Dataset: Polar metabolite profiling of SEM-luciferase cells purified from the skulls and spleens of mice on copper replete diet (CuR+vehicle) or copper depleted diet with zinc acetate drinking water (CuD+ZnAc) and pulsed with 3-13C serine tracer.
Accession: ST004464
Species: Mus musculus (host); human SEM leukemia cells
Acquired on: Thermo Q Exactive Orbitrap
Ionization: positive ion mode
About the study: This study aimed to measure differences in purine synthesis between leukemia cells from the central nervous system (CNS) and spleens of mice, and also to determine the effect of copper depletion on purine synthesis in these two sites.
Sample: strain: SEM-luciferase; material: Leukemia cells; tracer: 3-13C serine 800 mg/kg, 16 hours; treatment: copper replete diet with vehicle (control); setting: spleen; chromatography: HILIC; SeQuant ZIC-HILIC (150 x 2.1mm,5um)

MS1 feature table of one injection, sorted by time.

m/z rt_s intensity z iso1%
194.080 854 5.0e4 - -
150.054 855 4.9e4 - -
350.289 856 6.7e4 - -
260.178 856 5.3e4 - -
520.299 856 5.0e4 - -
258.199 857 4.4e4 - -
130.097 859 6.5e4 - -
127.072 859 5.7e4 - -
175.125 859 4.9e4 - -
173.116 859 4.9e4 - -
185.118 860 1.4e5 - -
208.131 860 7.3e4 - -
283.181 860 6.1e4 - -
428.011 860 5.9e4 - -
236.160 860 5.5e4 - -
170.153 860 5.3e4 - -
191.142 860 5.2e4 - -
175.180 860 5.0e4 - -
228.119 861 6.2e4 - -
172.140 861 6.0e4 - -
166.097 861 5.8e4 - -
175.110 861 5.7e4 - -
338.143 861 5.4e4 - -
202.143 861 5.2e4 - -
283.069 861 5.1e4 - -
83.085 861 4.7e4 - -
185.134 862 1.1e5 - -
229.113 862 5.1e4 - -
184.129 863 3.3e5 - -
122.084 863 1.3e5 - -
176.116 863 1.1e5 - -
476.277 863 6.2e4 - -
244.927 863 6.0e4 - -
301.273 863 5.8e4 - -
200.091 863 5.6e4 - -
382.323 863 5.4e4 - -
356.151 863 5.3e4 - -
166.064 863 4.6e4 - -
185.135 864 1.5e5 - -
187.131 864 1.0e5 - -
280.181 864 5.1e4 - -
207.107 866 1.8e5 - -
714.692 866 1.1e5 - -
197.100 866 7.7e4 - -
257.216 866 6.3e4 - -
155.044 866 6.2e4 - -
121.039 866 6.0e4 - -
252.153 866 5.4e4 - -
228.155 866 5.2e4 - -
243.201 866 5.0e4 - -
138.105 867 2.1e5 - -
167.103 867 1.6e5 - -
158.092 867 9.2e4 - -
182.117 867 4.9e4 - -
378.150 867 4.7e4 - -
123.116 867 4.7e4 - -
152.034 868 6.1e4 - -
238.139 868 4.6e4 - -
229.087 869 8.1e4 - -
136.075 869 7.5e4 - -
337.315 869 7.0e4 - -
216.156 869 6.0e4 - -
238.085 869 5.8e4 - -
830.427 869 5.2e4 - -
137.096 869 4.8e4 - -
252.117 869 4.7e4 - -
185.118 870 1.6e5 - -
118.082 870 1.0e5 - -
221.000 870 7.9e4 - -
75.075 870 7.1e4 - -
177.039 870 6.3e4 - -
254.205 870 6.2e4 - -
143.081 870 4.9e4 - -
70.065 872 7.8e4 - -
180.108 872 5.7e4 - -
339.248 872 5.3e4 - -
223.093 872 5.2e4 - -
377.307 872 4.5e4 - -
193.121 872 4.4e4 - -
256.148 873 4.5e4 - -
185.135 874 1.1e5 - -
256.257 874 4.6e4 - -
301.273 875 4.7e4 - -
343.243 876 6.2e4 - -
181.060 876 4.9e4 - -
228.155 876 4.9e4 - -
297.948 876 4.6e4 - -
202.143 877 5.1e4 - -
399.372 879 5.9e4 - -
178.158 879 5.1e4 - -
129.102 879 4.8e4 - -
520.300 879 4.5e4 - -
137.107 880 7.5e4 - -
512.382 880 6.7e4 - -
115.086 880 5.6e4 - -
340.196 880 5.0e4 - -
202.107 880 4.8e4 - -
234.181 881 5.1e4 - -
283.069 881 5.0e4 - -
169.133 882 6.2e4 - -
